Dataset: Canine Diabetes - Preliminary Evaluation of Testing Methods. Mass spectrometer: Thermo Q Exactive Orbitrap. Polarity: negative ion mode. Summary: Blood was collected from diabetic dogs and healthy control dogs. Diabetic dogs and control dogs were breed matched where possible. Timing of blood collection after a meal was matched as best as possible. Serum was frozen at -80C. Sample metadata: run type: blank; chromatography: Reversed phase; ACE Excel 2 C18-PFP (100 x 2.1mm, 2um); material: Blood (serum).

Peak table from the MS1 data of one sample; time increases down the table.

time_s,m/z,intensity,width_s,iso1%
777,383.2412,3.1e5,2,21
777,415.1783,4.9e4,2,-
777,451.2289,3.9e4,2,-
778,144.9422,3.5e4,5,-
778,90.9801,4.3e4,8,-
779,295.1552,2.5e5,2,17
781,116.8948,4.1e4,12,-
781,243.1962,3.4e4,2,-
782,171.9317,3.1e4,61,-
783,90.9805,4.2e4,5,-
783,121.9046,1.1e5,78,-
785,174.9260,5.8e4,74,-
785,118.9236,1.0e5,54,-
786,313.2383,9.0e4,2,18
786,144.9424,3.4e4,2,-
787,91.0296,9.3e4,102,-
787,333.1350,4.2e4,8,-
788,339.1829,4.5e4,5,12
788,267.1426,3.4e4,8,-
788,361.1630,7.2e4,2,21
789,266.1509,1.1e5,8,5
789,298.1559,5.2e4,21,-
789,90.9802,4.3e4,6,-
789,116.8943,5.2e4,3,-
790,90.9332,9.6e4,11,-
790,297.1526,2.8e5,23,-
791,224.0926,1.9e5,2,11
791,371.2434,3.2e4,2,-
791,98.9389,9.2e4,25,-
791,266.1031,7.6e4,2,-
792,100.9607,1.5e5,112,-
793,112.9986,1.2e5,8,-
793,116.8966,5.0e4,2,-
793,90.9816,3.4e4,1,-
793,91.0264,4.5e4,8,-
794,116.9615,5.7e4,6,-
794,277.1806,1.8e5,2,19
794,377.1054,4.5e4,2,27
795,347.1991,4.5e4,2,-
796,313.2382,9.0e4,3,19
796,239.0676,4.3e4,2,-
797,271.2277,6.5e4,2,20
797,80.0249,4.1e4,10,-
799,150.8895,3.7e4,55,-
800,271.0640,8.0e4,2,18
800,300.0666,5.3e4,2,14
800,290.0381,3.6e4,2,-
802,116.8946,6.6e4,14,-
802,271.2276,3.3e4,3,-
803,116.9641,4.5e4,4,-
804,112.9986,1.1e5,6,-
804,257.9189,3.4e4,71,-
805,299.2225,3.9e4,3,-
805,321.1738,3.6e4,8,-
807,99.9254,2.4e5,59,-
809,96.9693,1.1e5,3,-
809,90.9805,4.1e4,15,-
809,271.2277,3.2e4,2,-
810,112.9986,1.2e5,13,-
810,90.9331,9.2e4,34,-
810,187.0624,3.4e4,3,-
810,246.8860,5.8e4,84,-
811,269.1309,1.2e5,43,-
811,189.9314,1.9e5,189,-
812,150.9343,3.9e4,52,-
812,309.1738,1.4e5,8,-
812,345.1316,9.2e4,2,-
813,145.9416,1.2e5,173,-
813,162.0672,3.5e4,2,-
813,99.9253,2.4e5,1,-
814,90.9797,3.7e4,3,-
816,229.0091,3.5e4,2,-
817,116.8960,7.9e4,4,-
817,90.9811,3.8e4,4,-
817,187.9417,1.0e5,152,-
817,91.0296,8.3e4,31,-
817,362.8751,7.9e4,132,-
819,116.9624,8.3e4,9,-
819,353.2001,7.6e4,8,-
820,259.0357,3.5e4,3,-
820,84.0279,3.8e4,19,-
821,91.0296,8.9e4,2,-
821,313.2381,6.2e4,3,12
821,256.0977,4.3e4,2,-
822,116.8970,6.5e4,3,-
822,98.9389,1.4e5,32,-
822,118.9235,1.0e5,3,-
823,116.8943,8.7e4,7,-
824,397.2261,3.8e4,8,-
824,202.0733,3.4e4,14,-
824,110.0439,3.3e4,4,-
824,150.0307,3.3e4,11,-
824,116.7950,3.3e4,2,-
825,116.7978,3.4e4,1,-
825,312.1716,6.7e4,16,-
826,99.9254,2.5e5,13,-
826,112.9986,1.0e5,3,-
826,90.0093,4.2e4,5,-
826,311.1684,3.0e5,29,-
826,116.9636,7.4e4,4,-
826,198.0784,3.5e4,8,-
826,271.2277,3.5e4,3,-
827,222.0770,3.6e4,2,-
827,205.9372,3.3e4,6,-
829,117.0601,3.9e4,6,-
829,116.7953,3.5e4,5,-
830,112.9986,9.9e4,4,-
831,719.5344,3.8e4,33,-
832,116.8932,8.1e4,10,-
832,299.9188,5.7e4,88,-
832,98.9389,1.5e5,9,-
833,90.9805,4.0e4,21,-
833,193.9324,3.2e4,19,-
834,166.0397,5.2e4,2,-
834,313.2384,4.1e4,2,-
834,90.0093,6.1e4,2,-
834,167.0374,3.7e4,2,-
834,202.0732,3.4e4,3,-
834,118.9233,9.9e4,33,-
834,297.2432,4.2e4,2,-
834,250.8871,3.4e4,10,-
834,112.9986,1.1e5,8,-
835,243.1963,3.4e4,2,-
835,117.0604,3.6e4,3,-
836,116.7955,3.3e4,3,-
837,102.9329,1.8e5,115,-
837,98.9388,1.6e5,7,-
838,91.0297,1.0e5,15,-
838,271.2277,4.2e4,2,-
838,257.1312,3.5e4,2,-
840,194.9735,3.9e4,3,-
840,133.0406,3.1e4,1,-
840,126.0309,3.8e4,13,-
840,291.1600,6.1e4,4,-
841,90.9331,8.8e4,15,-
841,332.8461,3.1e4,11,-
842,116.9635,9.4e4,11,-
842,128.9285,4.1e4,87,-
843,112.9986,1.1e5,3,-
843,147.9267,6.2e4,187,-
843,116.8960,1.0e5,4,-
843,90.9812,3.7e4,8,-
845,82.0293,5.9e4,36,-
845,190.0733,3.7e4,6,-
845,187.0624,3.2e4,1,-
845,198.0783,3.2e4,3,-
846,99.9254,2.6e5,19,-
846,128.8814,3.3e4,3,-
847,232.9321,5.6e4,116,-
847,247.1701,4.4e4,2,-
847,184.0626,3.5e4,2,-
847,299.2589,8.8e4,2,21
848,510.1261,5.7e4,54,-
848,128.8814,3.8e4,2,-
849,120.9965,7.4e4,3,-
849,117.0607,3.6e4,4,-
849,82.9714,6.0e4,30,-
849,361.2051,1.5e5,2,22
849,116.7952,3.7e4,2,-
849,90.9331,9.0e4,175,-
850,98.0356,4.0e4,2,-
851,116.9635,9.3e4,2,-
851,98.9389,1.8e5,13,-
851,116.8950,1.0e5,27,-
851,202.0733,3.7e4,3,-
851,104.9287,9.6e4,240,-
851,271.2277,6.1e4,2,15
851,137.8981,3.9e4,101,-
853,91.0297,1.0e5,15,-
853,140.8873,3.5e4,4,-
853,340.8588,3.6e4,10,-
853,858.6120,3.5e4,3,-
853,117.0607,3.2e4,1,-
853,213.0891,3.1e4,2,-
853,112.9986,1.1e5,40,-
853,116.8948,1.1e5,2,-
853,90.9803,3.3e4,3,-
854,132.9002,1.7e5,171,-
854,99.9253,2.7e5,8,-
855,99.9253,2.8e5,2,-
855,299.2588,2.2e5,2,23
856,108.0396,3.4e4,4,-
856,98.0356,3.1e4,4,-
857,116.9616,1.3e5,28,-
857,98.9388,2.0e5,17,-
857,326.1873,5.1e4,16,-
858,116.8967,1.1e5,4,-
858,118.9233,9.1e4,14,-
858,210.8210,3.8e4,23,-
859,325.1839,2.1e5,33,-
859,840.6026,3.4e4,3,-
859,820.5623,4.8e4,40,-
860,293.1786,1.3e5,10,-
860,299.2588,1.7e5,2,22
862,84.0279,4.9e4,11,-
863,116.8951,1.2e5,5,-
864,116.9624,1.2e5,5,-
864,899.5823,3.7e4,6,-
864,116.7949,3.9e4,3,-
865,99.9253,3.0e5,16,-
